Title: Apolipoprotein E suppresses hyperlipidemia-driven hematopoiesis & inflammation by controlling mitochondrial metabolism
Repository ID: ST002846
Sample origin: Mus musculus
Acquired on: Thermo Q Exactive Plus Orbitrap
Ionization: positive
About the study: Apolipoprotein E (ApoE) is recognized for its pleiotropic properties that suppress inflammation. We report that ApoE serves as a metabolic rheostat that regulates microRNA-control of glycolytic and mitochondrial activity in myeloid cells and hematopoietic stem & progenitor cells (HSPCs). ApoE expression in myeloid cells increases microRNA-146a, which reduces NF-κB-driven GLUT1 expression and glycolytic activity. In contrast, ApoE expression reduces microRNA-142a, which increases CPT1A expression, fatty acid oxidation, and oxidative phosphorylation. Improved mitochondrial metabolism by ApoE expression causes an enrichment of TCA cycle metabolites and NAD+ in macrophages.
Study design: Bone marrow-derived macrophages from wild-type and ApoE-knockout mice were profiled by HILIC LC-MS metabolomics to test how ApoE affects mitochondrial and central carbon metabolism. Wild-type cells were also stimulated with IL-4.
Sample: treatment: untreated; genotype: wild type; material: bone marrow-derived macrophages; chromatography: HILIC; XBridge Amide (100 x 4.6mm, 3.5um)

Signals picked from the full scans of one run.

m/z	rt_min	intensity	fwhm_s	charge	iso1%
360.201	5.70	6.3e4	26	-	-
185.021	5.70	5.0e4	29	-	-
160.133	5.73	2.0e5	17	-	-
167.079	5.73	5.7e4	15	-	-
651.522	5.79	2.3e5	12	-	-
641.516	5.79	2.1e5	9	-	-
631.844	5.79	1.7e5	7	-	-
636.847	5.79	1.5e5	9	-	-
646.297	5.79	1.5e5	9	3	109
703.189	5.79	1.3e5	7	-	-
719.701	5.79	1.3e5	10	-	-
713.948	5.79	1.2e5	7	-	-
691.934	5.79	1.2e5	10	2	44
692.060	5.79	1.2e5	7	-	-
631.999	5.79	1.1e5	9	-	-
714.196	5.79	1.0e5	5	-	-
768.979	5.79	9.5e4	10	-	-
697.563	5.79	9.2e4	12	-	-
708.446	5.79	9.1e4	15	-	-
697.437	5.79	8.7e4	14	2	121
692.185	5.79	7.1e4	9	-	-
724.953	5.79	6.9e4	9	2	80
697.686	5.79	6.4e4	9	-	-
675.551	5.79	6.2e4	10	-	-
690.545	5.81	3.7e5	9	-	-
656.302	5.81	3.7e5	9	-	-
665.975	5.81	3.3e5	9	-	-
670.867	5.81	3.1e5	9	-	-
690.434	5.81	3.1e5	10	-	-
651.300	5.81	3.0e5	7	-	-
661.306	5.81	2.9e5	10	-	-
690.656	5.81	2.9e5	10	-	-
680.649	5.81	2.8e5	9	3	80
670.979	5.81	2.7e5	10	3	77
661.083	5.81	2.4e5	9	3	67
661.195	5.81	2.4e5	9	-	-
666.086	5.81	2.4e5	9	-	-
651.411	5.81	2.4e5	10	-	-
646.408	5.81	2.4e5	10	3	69
675.868	5.81	2.4e5	9	-	-
675.981	5.81	2.3e5	12	-	-
656.191	5.81	2.2e5	9	3	74
641.628	5.81	2.1e5	9	-	-
646.520	5.81	1.8e5	10	-	-
690.768	5.81	1.8e5	9	-	-
666.309	5.81	1.8e5	9	-	-
671.201	5.81	1.7e5	9	-	-
700.104	5.81	1.7e5	10	3	143
658.315	5.81	1.5e5	14	2	94
651.635	5.81	1.5e5	9	-	-
660.972	5.81	1.4e5	9	-	-
631.731	5.81	1.4e5	7	-	-
641.738	5.81	1.4e5	9	-	-
736.086	5.81	1.2e5	7	-	-
626.952	5.81	1.2e5	7	-	-
702.942	5.81	1.2e5	10	-	-
708.568	5.81	1.1e5	5	-	-
661.529	5.81	1.1e5	7	-	-
730.454	5.81	9.8e4	12	-	-
686.429	5.81	9.6e4	14	-	-
708.695	5.81	9.4e4	9	-	-
626.841	5.81	9.2e4	10	-	-
631.955	5.81	9.0e4	7	-	-
636.958	5.81	8.9e4	10	-	-
641.961	5.81	7.6e4	9	-	-
741.465	5.81	7.5e4	24	-	-
654.113	5.84	3.5e5	7	-	-
667.421	5.84	3.5e5	7	-	-
640.904	5.84	3.3e5	8	-	-
662.917	5.84	3.2e5	8	-	-
680.531	5.84	3.2e5	7	3	93
654.012	5.84	3.1e5	7	-	-
685.654	5.84	3.1e5	9	-	-
658.516	5.84	3.0e5	10	-	-
671.824	5.84	3.0e5	8	-	-
663.018	5.84	3.0e5	8	-	-
700.328	5.84	2.9e5	9	-	-
695.326	5.84	2.9e5	9	-	-
654.213	5.84	2.9e5	10	-	-
645.308	5.84	2.9e5	8	-	-
658.614	5.84	2.8e5	7	-	-
649.611	5.84	2.8e5	8	-	-
685.542	5.84	2.7e5	9	3	82
695.437	5.84	2.6e5	10	-	-
663.119	5.84	2.5e5	8	-	-
640.805	5.84	2.5e5	8	-	-
649.810	5.84	2.5e5	8	-	-
645.408	5.84	2.5e5	10	-	-
667.320	5.84	2.5e5	8	-	-
667.220	5.84	2.5e5	8	-	-
656.414	5.84	2.5e5	9	-	-
680.727	5.84	2.4e5	10	-	-
680.428	5.84	2.4e5	10	3	99
645.207	5.84	2.4e5	9	-	-
676.125	5.84	2.4e5	8	-	-
675.757	5.84	2.4e5	10	3	71
641.005	5.84	2.3e5	8	-	-
693.835	5.84	2.3e5	12	-	-
653.912	5.84	2.3e5	7	-	-
636.403	5.84	2.2e5	8	3	67
